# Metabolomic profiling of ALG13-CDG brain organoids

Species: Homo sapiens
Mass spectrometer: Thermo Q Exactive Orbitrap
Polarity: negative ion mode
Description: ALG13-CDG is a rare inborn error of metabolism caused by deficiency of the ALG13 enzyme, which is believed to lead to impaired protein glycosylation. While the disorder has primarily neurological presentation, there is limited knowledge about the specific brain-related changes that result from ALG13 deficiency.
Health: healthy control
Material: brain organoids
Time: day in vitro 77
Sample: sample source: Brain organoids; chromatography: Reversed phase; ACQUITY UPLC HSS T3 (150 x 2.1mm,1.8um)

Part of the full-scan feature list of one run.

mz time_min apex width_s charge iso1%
159.100 20.94 1.2e6 5 - -
388.270 20.94 4.9e5 21 - -
159.100 20.95 1.3e6 10 - -
116.929 20.97 7.9e6 16 - -
159.106 20.97 9.1e5 8 - -
142.124 20.98 7.4e6 3 - -
242.140 20.98 2.1e6 19 1 15
142.124 21.01 9.2e6 9 1 8
186.114 21.01 4.6e6 22 - -
141.092 21.03 1.0e7 3 - -
187.117 21.05 4.4e5 19 - -
159.107 21.12 5.9e5 16 - -
184.098 21.15 5.5e6 15 1 9
256.119 21.15 6.0e5 68 - -
99.009 21.19 4.9e5 20 - -
115.077 21.27 1.3e6 27 1 8
243.124 21.32 4.3e5 19 - -
116.929 21.37 7.6e6 6 - -
286.238 21.38 3.7e6 29 1 17
128.108 21.40 8.2e5 16 - -
157.087 21.43 1.2e7 5 - -
371.059 21.44 5.9e5 11 1 28
212.166 21.45 1.6e6 26 1 12
113.097 21.46 3.7e6 18 1 8
239.090 21.46 6.2e5 18 - -
143.071 21.47 2.6e6 18 1 8
326.197 21.47 8.1e5 23 - -
158.090 21.50 1.3e6 17 - -
464.105 21.52 8.1e5 77 - -
240.124 21.53 6.0e5 36 - -
207.012 21.54 2.0e6 12 1 12
201.113 21.54 8.2e5 16 - -
244.155 21.58 1.5e7 15 1 14
116.929 21.62 8.8e6 9 - -
130.087 21.62 6.0e5 33 - -
147.030 21.63 4.3e5 3 - -
214.109 21.66 8.4e5 38 - -
116.929 21.68 9.1e6 3 - -
147.030 21.71 4.9e5 5 - -
173.082 21.72 4.8e6 15 1 9
252.124 21.72 4.9e5 26 - -
240.124 21.74 2.7e6 11 1 13
216.124 21.76 2.1e6 13 1 12
286.166 21.76 1.7e6 23 - -
271.155 21.78 1.1e6 21 - -
184.098 21.80 1.1e7 14 1 10
130.944 21.82 1.5e7 53 - -
116.929 21.82 1.0e7 6 - -
198.150 21.85 1.2e6 25 - -
171.103 21.86 5.7e6 19 1 10
147.030 21.88 5.6e5 8 - -
305.023 21.88 4.1e5 111 - -
200.129 21.89 2.7e6 33 1 12
128.108 21.90 3.2e6 16 1 8
294.132 21.91 1.1e6 14 1 16
240.070 21.92 8.5e5 12 - -
422.203 21.93 5.8e5 14 - -
226.109 21.93 4.7e5 67 - -
114.093 21.95 9.7e5 23 - -
192.140 21.95 8.7e5 23 - -
168.103 21.96 7.0e5 35 - -
116.921 21.97 3.7e6 56 - -
198.114 21.97 2.0e6 35 1 11
141.016 21.99 6.5e5 3 - -
441.297 22.00 2.5e6 13 1 27
316.176 22.00 7.2e5 25 - -
230.140 22.00 4.6e5 66 - -
268.192 22.01 4.8e5 17 - -
317.208 22.03 9.4e5 20 - -
147.030 22.03 5.5e5 7 - -
132.924 22.04 3.9e6 6 - -
274.166 22.04 3.0e6 21 - -
264.137 22.04 1.3e6 17 1 14
388.270 22.04 1.0e6 19 1 21
352.158 22.07 1.0e6 86 - -
209.118 22.08 7.5e5 15 - -
224.166 22.08 5.1e5 17 - -
119.035 22.09 4.6e6 206 - -
223.145 22.10 1.5e6 21 1 16
282.207 22.10 8.1e5 30 - -
342.228 22.11 2.3e6 17 1 20
316.212 22.17 5.0e5 34 - -
204.124 22.17 4.7e5 199 - -
325.249 22.19 1.4e6 18 - -
240.124 22.20 3.5e6 11 1 11
100.077 22.20 7.1e5 34 - -
232.155 22.20 1.0e6 19 1 13
199.098 22.20 7.1e5 19 - -
272.186 22.23 1.6e7 17 1 14
212.166 22.23 3.3e6 17 1 13
174.114 22.23 2.8e6 15 - -
256.155 22.23 1.2e6 50 1 15
258.171 22.23 1.1e6 20 1 16
154.124 22.24 6.1e5 20 - -
268.119 22.28 2.0e6 14 1 11
185.082 22.28 1.7e6 16 1 11
196.062 22.29 6.0e5 11 - -
130.944 22.31 1.4e7 8 - -
286.238 22.32 5.6e6 23 1 17
513.428 22.33 9.4e5 12 - -
529.423 22.33 5.9e5 30 - -
314.233 22.34 6.4e5 16 1 32
147.030 22.34 5.2e5 14 - -
207.150 22.34 4.6e5 21 - -
154.087 22.35 4.3e6 16 1 10
142.087 22.35 2.5e6 24 1 7
227.176 22.35 2.2e6 29 1 14
260.186 22.35 4.1e5 53 - -
201.113 22.36 7.9e5 15 - -
345.275 22.37 4.1e5 67 - -
353.280 22.38 7.2e5 16 1 24
240.124 22.39 2.8e6 18 - -
168.989 22.39 1.7e6 14 - -
231.171 22.39 1.1e6 20 - -
382.257 22.40 5.1e5 17 1 24
212.979 22.41 7.8e5 12 - -
302.261 22.42 7.7e5 7 - -
201.125 22.46 1.4e6 17 1 10
510.329 22.46 5.8e5 20 1 27
218.140 22.47 7.2e6 356 - -
274.129 22.50 4.3e5 28 - -
130.944 22.52 1.6e7 12 - -
125.061 22.52 3.0e6 40 1 8
302.261 22.54 5.0e5 8 - -
237.161 22.56 1.1e6 14 1 15
147.030 22.56 5.2e5 10 - -
314.270 22.57 1.1e6 16 1 19
254.086 22.58 1.0e6 17 - -
213.124 22.58 8.5e5 14 - -
219.143 22.59 8.4e5 180 - -
274.202 22.62 2.3e6 31 1 16
182.082 22.62 5.6e5 17 - -
99.009 22.64 5.0e5 89 - -
256.119 22.65 9.9e5 13 1 12
255.171 22.67 4.8e5 26 - -
130.944 22.70 1.5e7 22 - -
270.080 22.70 4.5e5 12 - -
242.176 22.73 5.8e5 22 - -
269.187 22.73 5.0e5 25 - -
260.150 22.76 8.6e6 14 1 12
185.130 22.76 2.0e6 16 1 13
131.035 22.76 2.0e6 13 - -
278.176 22.76 4.8e5 19 - -
270.244 22.76 8.3e6 19 1 16
224.166 22.76 8.1e5 16 - -
228.160 22.77 1.1e7 20 1 13
240.124 22.77 1.6e6 10 - -
302.197 22.77 6.2e5 29 - -
209.130 22.79 5.6e5 19 - -
141.092 22.80 1.0e7 98 - -
284.186 22.80 3.4e6 14 1 17
284.223 22.81 8.1e6 17 1 17
183.103 22.83 2.7e6 13 - -
240.124 22.86 1.3e6 3 - -
139.113 22.86 4.5e5 14 - -
223.020 22.89 2.1e6 170 - -
214.145 22.90 1.1e7 13 1 12
242.140 22.90 7.2e6 14 1 13
113.061 22.90 1.2e6 15 - -
258.134 22.91 2.4e6 15 1 14
210.077 22.91 1.6e6 10 1 11
302.160 22.91 1.6e6 14 1 16
164.108 22.91 9.1e5 14 - -
356.207 22.92 1.5e6 14 1 22
278.116 22.92 1.2e6 11 1 15
330.155 22.92 5.5e5 11 - -
402.249 22.92 4.2e5 11 - -
142.095 22.93 1.7e6 20 - -
153.056 22.93 9.9e5 15 - -
230.176 22.96 6.2e5 25 - -
147.030 22.97 4.7e5 13 - -
73.030 22.99 3.1e6 3 - -
270.134 23.00 2.0e6 24 - -
343.259 23.00 2.0e6 14 1 19
307.112 23.00 5.9e5 12 - -
156.139 23.01 7.5e5 15 - -
285.254 23.01 5.9e5 29 - -
222.114 23.02 4.9e5 17 - -
471.272 23.02 4.4e5 13 - -
288.145 23.02 4.1e5 18 - -
73.030 23.04 1.1e7 3 - -
170.119 23.04 3.8e6 24 1 10
287.197 23.04 7.3e5 18 - -
441.261 23.04 5.1e5 9 - -
455.276 23.05 3.8e6 9 1 25
441.297 23.05 1.8e6 12 - -
422.302 23.05 6.6e5 12 - -
509.324 23.05 5.6e5 11 1 36
496.376 23.05 4.6e5 10 1 32
376.135 23.06 6.9e5 13 - -
409.270 23.06 5.5e5 10 - -
213.126 23.06 5.4e5 11 - -
457.292 23.06 4.6e5 13 - -
425.265 23.07 8.6e6 10 1 24
294.132 23.07 5.8e6 13 1 13
422.203 23.08 2.5e6 13 1 15
447.248 23.08 1.6e6 9 1 26
385.307 23.08 1.2e6 22 - -
552.439 23.09 4.1e6 11 1 32
511.340 23.09 2.3e6 11 1 29
